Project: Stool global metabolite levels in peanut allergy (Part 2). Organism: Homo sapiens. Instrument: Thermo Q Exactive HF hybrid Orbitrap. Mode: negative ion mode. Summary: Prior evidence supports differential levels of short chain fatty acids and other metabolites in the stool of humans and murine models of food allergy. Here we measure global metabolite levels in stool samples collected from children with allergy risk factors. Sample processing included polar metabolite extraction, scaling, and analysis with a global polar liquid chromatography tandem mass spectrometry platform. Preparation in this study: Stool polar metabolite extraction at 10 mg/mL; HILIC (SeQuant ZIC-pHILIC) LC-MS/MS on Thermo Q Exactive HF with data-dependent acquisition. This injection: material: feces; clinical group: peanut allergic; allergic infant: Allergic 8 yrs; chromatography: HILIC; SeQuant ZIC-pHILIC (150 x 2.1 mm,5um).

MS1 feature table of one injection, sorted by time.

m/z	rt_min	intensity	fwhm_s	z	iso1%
89.008	13.58	5.3e4	28	-	-
79.956	13.60	7.2e4	10	-	-
204.992	13.60	4.9e4	21	-	-
153.020	13.62	2.9e5	16	1	4
131.071	13.62	6.5e4	25	-	-
214.960	13.62	5.5e4	16	-	-
182.996	13.64	3.1e5	13	1	4
181.014	13.64	5.4e4	17	-	-
164.071	13.64	4.7e4	34	-	-
134.960	13.64	4.4e4	11	-	-
114.055	13.67	1.4e5	49	-	-
125.035	13.67	5.3e4	13	-	-
156.943	13.69	5.3e4	76	-	-
403.172	13.71	9.1e4	13	1	19
230.030	13.71	6.8e4	13	1	6
131.071	13.71	6.1e4	15	-	-
171.139	13.71	5.7e4	97	-	-
356.146	13.73	7.2e4	14	1	17
189.051	13.73	6.6e4	14	-	-
122.967	13.75	6.1e4	27	-	-
101.023	13.75	5.7e4	30	-	-
122.024	13.75	5.7e4	17	-	-
89.038	13.75	4.7e4	8	-	-
92.021	13.80	4.9e4	32	-	-
91.039	13.84	6.3e4	23	-	-
225.040	13.86	1.8e5	16	-	-
134.961	13.86	4.3e4	17	-	-
89.039	13.88	5.4e4	50	-	-
197.017	13.88	5.1e4	14	-	-
147.029	13.88	4.8e4	21	-	-
268.057	13.88	4.8e4	11	-	-
213.007	13.90	2.6e5	13	1	3
122.967	13.92	6.6e4	5	-	-
116.035	13.92	5.9e4	13	-	-
188.020	13.95	5.0e4	14	-	-
199.969	13.97	1.1e5	12	-	-
129.055	13.97	4.3e4	21	-	-
125.035	13.99	4.7e4	25	-	-
275.089	14.06	9.6e4	13	1	8
87.008	14.08	6.6e4	59	-	-
114.055	14.10	1.1e5	50	-	-
91.039	14.10	6.8e4	22	-	-
117.019	14.14	1.5e5	31	-	-
101.023	14.14	7.0e4	16	-	-
172.957	14.14	6.8e4	29	-	-
131.071	14.14	5.4e4	49	-	-
101.060	14.16	2.7e5	144	-	-
115.076	14.21	1.5e5	134	-	-
146.045	14.21	4.7e4	16	-	-
89.008	14.21	4.5e4	10	-	-
276.072	14.23	1.0e5	13	1	8
92.021	14.23	5.3e4	43	-	-
203.103	14.25	1.4e5	16	1	6
101.023	14.27	6.0e4	31	-	-
122.967	14.32	1.0e5	45	-	-
121.029	14.36	1.2e5	12	1	7
95.979	14.36	7.8e4	96	-	-
168.981	14.41	8.4e4	14	-	-
172.957	14.41	8.4e4	22	-	-
146.965	14.41	7.0e4	36	-	-
162.960	14.41	4.5e4	44	-	-
146.045	14.41	4.5e4	17	-	-
91.039	14.43	6.2e4	14	-	-
89.008	14.43	4.8e4	18	-	-
184.967	14.43	4.7e4	41	-	-
125.035	14.43	4.4e4	23	-	-
89.039	14.49	4.9e4	20	-	-
134.961	14.49	4.6e4	31	-	-
228.932	14.49	4.3e4	46	-	-
317.147	14.51	1.2e5	14	1	12
188.939	14.51	9.4e4	52	-	-
166.957	14.53	1.2e5	70	-	-
98.024	14.53	4.3e4	28	-	-
156.943	14.55	6.6e4	46	-	-
89.038	14.55	4.7e4	8	-	-
122.024	14.55	4.5e4	9	-	-
121.029	14.58	9.6e4	10	-	-
91.039	14.60	5.9e4	12	-	-
89.008	14.60	4.5e4	24	-	-
189.088	14.64	5.6e4	18	-	-
117.018	14.66	8.0e4	10	-	-
152.986	14.66	4.8e4	4	-	-
275.089	14.68	1.6e5	11	1	9
89.002	14.68	9.3e4	6	-	-
203.056	14.70	2.0e5	15	1	9
189.040	14.70	1.5e5	15	1	7
219.051	14.70	9.3e4	16	-	-
150.962	14.70	6.6e4	14	-	-
89.002	14.72	1.6e5	14	-	-
205.035	14.72	1.2e5	17	-	-
88.972	14.74	1.4e5	6	-	-
110.969	14.74	1.2e5	7	-	-
244.046	14.74	4.7e4	15	-	-
274.141	14.76	5.2e4	14	1	8
150.988	14.76	4.5e4	16	-	-
210.972	14.78	1.1e5	16	-	-
101.023	14.80	6.4e4	14	-	-
262.953	14.80	5.0e4	12	-	-
88.972	14.82	1.2e5	7	-	-
208.937	14.82	6.5e4	14	-	-
